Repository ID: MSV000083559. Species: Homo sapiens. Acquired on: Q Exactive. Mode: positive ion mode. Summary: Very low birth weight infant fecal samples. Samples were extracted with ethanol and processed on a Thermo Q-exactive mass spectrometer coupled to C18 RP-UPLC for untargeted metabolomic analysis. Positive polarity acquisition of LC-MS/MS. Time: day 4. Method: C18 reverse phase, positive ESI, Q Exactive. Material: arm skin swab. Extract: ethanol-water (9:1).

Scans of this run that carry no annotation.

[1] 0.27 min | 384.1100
264.0627:25 / 263.0610:83 / 233.0509:29 / 203.0529:100 / 203.0388:62
185.0295:28 / 173.0295:67 / 161.0297:28 / 155.0189:46 / 143.0190:66

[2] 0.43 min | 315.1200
150.0631:10 / 149.0598:100 / 106.0369:1 / 105.0335:16

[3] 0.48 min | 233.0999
233.0995:100 / 216.0918:11 / 215.0894:91 / 191.0232:7 / 173.0808:14
173.0126:12 / 171.9815:12 / 99.0440:9 / 90.9478:9 / 55.9349:7

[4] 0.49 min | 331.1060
331.1017:14 / 243.0538:4 / 191.0226:8 / 179.0339:3 / 173.0121:12
155.0017:2 / 151.0393:2 / 149.0598:100 / 123.0438:3 / 105.0334:6

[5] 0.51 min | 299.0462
299.0447:3 / 201.0088:3 / 191.0211:15 / 173.0122:21 / 166.0721:8
162.0221:6 / 161.0186:100 / 155.0019:3 / 89.0596:3 / 56.9653:3

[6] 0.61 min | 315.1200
150.0632:10 / 149.0598:100 / 106.0368:1 / 105.0336:16

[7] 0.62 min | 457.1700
457.1724:100 / 391.0143:4 / 241.1046:22 / 239.0900:13 / 226.0110:3
140.0682:83 / 104.0057:4 / 80.9186:3 / 61.9205:3

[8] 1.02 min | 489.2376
330.1306:15 / 329.1270:100 / 312.1205:5 / 311.1158:38 / 217.0751:8
205.0384:23 / 199.0644:8 / 187.0278:34 / 169.0168:4 / 140.0682:4

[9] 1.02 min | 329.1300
329.1261:59 / 312.1195:11 / 311.1159:59 / 217.0750:28 / 205.0385:77
199.0640:25 / 187.0278:100 / 169.0171:10 / 161.0484:9 / 125.0960:13

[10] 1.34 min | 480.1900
328.1968:3 / 304.0898:17 / 303.0860:100 / 225.1104:4 / 223.2288:3
181.0494:3 / 165.0544:3 / 163.0381:3 / 151.0392:25 / 123.0439:5

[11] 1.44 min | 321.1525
321.1530:60 / 304.1449:12 / 303.1407:100 / 267.1232:3 / 241.1438:6
239.1283:2 / 223.1335:5 / 205.1228:2 / 123.0803:3 / 99.0441:5

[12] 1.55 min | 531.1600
345.1333:30 / 315.1207:40 / 303.0865:28 / 285.1659:31 / 269.1354:20
251.1554:20 / 191.0703:100 / 167.0704:31 / 161.0596:30 / 145.0859:28

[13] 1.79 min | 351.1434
351.1411:100 / 333.1324:23 / 315.1219:61 / 284.1001:16 / 283.0961:75
255.1013:25 / 239.1065:56 / 211.1115:14 / 167.0707:16 / 87.0442:17

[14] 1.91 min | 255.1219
255.1202:100 / 237.1122:15 / 219.1021:11 / 169.0862:8 / 149.0960:9
125.0599:10 / 111.0804:13 / 109.0649:12 / 99.0441:14 / 97.0649:8

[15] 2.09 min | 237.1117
237.1104:57 / 220.1052:14 / 219.1345:15 / 219.1017:100 / 215.0590:25
187.0755:36 / 159.0805:46 / 131.0856:26 / 109.0648:29 / 99.0441:62

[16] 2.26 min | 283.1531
283.1515:91 / 265.1425:28 / 247.1324:15 / 207.1016:15 / 183.1017:26
165.0911:19 / 135.0804:18 / 107.0855:14 / 99.0441:100 / 71.0495:26

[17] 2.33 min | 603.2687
416.1676:20 / 415.1641:98 / 307.1512:2 / 268.0849:2 / 264.0837:4
263.0800:44 / 246.0730:9 / 245.0696:100 / 227.0590:22 / 137.0598:2

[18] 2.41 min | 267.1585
267.1570:100 / 249.1483:53 / 209.1172:59 / 207.1378:38 / 189.1273:32
181.1221:34 / 149.0961:32 / 123.0803:39 / 99.0440:53 / 69.0338:86

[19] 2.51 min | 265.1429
265.1412:100 / 247.1328:23 / 205.1223:13 / 161.0961:12 / 123.0805:12
119.0856:13 / 109.0649:12 / 99.0441:19 / 95.0492:13 / 93.0700:13

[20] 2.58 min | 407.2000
407.2014:100 / 389.1926:9 / 251.1253:8 / 226.0835:8 / 208.0730:13
181.0494:12 / 125.0961:10 / 109.0648:8 / 105.0698:8 / 99.0440:9

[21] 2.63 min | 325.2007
325.1985:100 / 307.1894:34 / 289.1793:34 / 183.1017:37 / 123.0804:44
109.0649:34 / 101.0597:54 / 99.0441:57 / 95.0855:36 / 71.0495:36

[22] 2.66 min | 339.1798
339.1777:100 / 165.0909:34 / 153.0910:41 / 125.0961:43 / 123.0804:45
109.0648:46 / 107.0855:42 / 99.0441:60 / 95.0855:39 / 95.0492:34

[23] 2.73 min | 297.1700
297.1670:100 / 221.1173:71 / 210.1207:53 / 127.1117:35 / 123.0804:69
111.0804:69 / 109.0648:56 / 95.0855:38 / 95.0492:41 / 71.0494:46

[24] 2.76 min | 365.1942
365.1934:100 / 347.1838:7 / 149.0597:7 / 125.0961:7 / 109.0649:7
107.0856:7 / 99.0441:11 / 95.0855:7 / 85.0650:8 / 81.0700:6

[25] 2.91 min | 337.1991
337.1981:100 / 319.1892:9 / 125.0962:10 / 123.0805:9 / 109.0648:7
107.0857:9 / 99.0441:10 / 95.0856:9 / 93.0699:8 / 81.0701:8

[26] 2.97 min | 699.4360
388.2087:5 / 387.2056:30 / 370.1983:17 / 369.1951:100 / 351.1845:13
333.1736:8 / 287.1162:4 / 269.1058:16 / 251.0953:4 / 229.0749:8

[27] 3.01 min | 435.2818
435.2796:100 / 417.2662:7 / 293.1363:7 / 291.1938:10 / 227.1279:6
193.1222:8 / 125.0961:10 / 107.0857:6 / 99.0805:6 / 95.0856:6

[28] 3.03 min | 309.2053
309.2026:100 / 291.1947:63 / 273.1846:33 / 127.1118:36 / 125.0962:34
123.0805:44 / 109.1012:43 / 107.0855:28 / 99.0805:30 / 99.0441:65

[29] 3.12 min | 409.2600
409.2569:100 / 285.1004:33 / 267.0902:34 / 229.0748:41 / 125.0961:33
109.0648:25 / 107.0856:24 / 99.0441:39 / 95.0856:26 / 85.0649:23

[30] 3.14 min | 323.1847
323.1832:100 / 305.1740:29 / 287.1639:27 / 153.0911:37 / 125.0961:31
109.0649:30 / 107.0856:27 / 99.0804:22 / 95.0856:27 / 81.0701:26
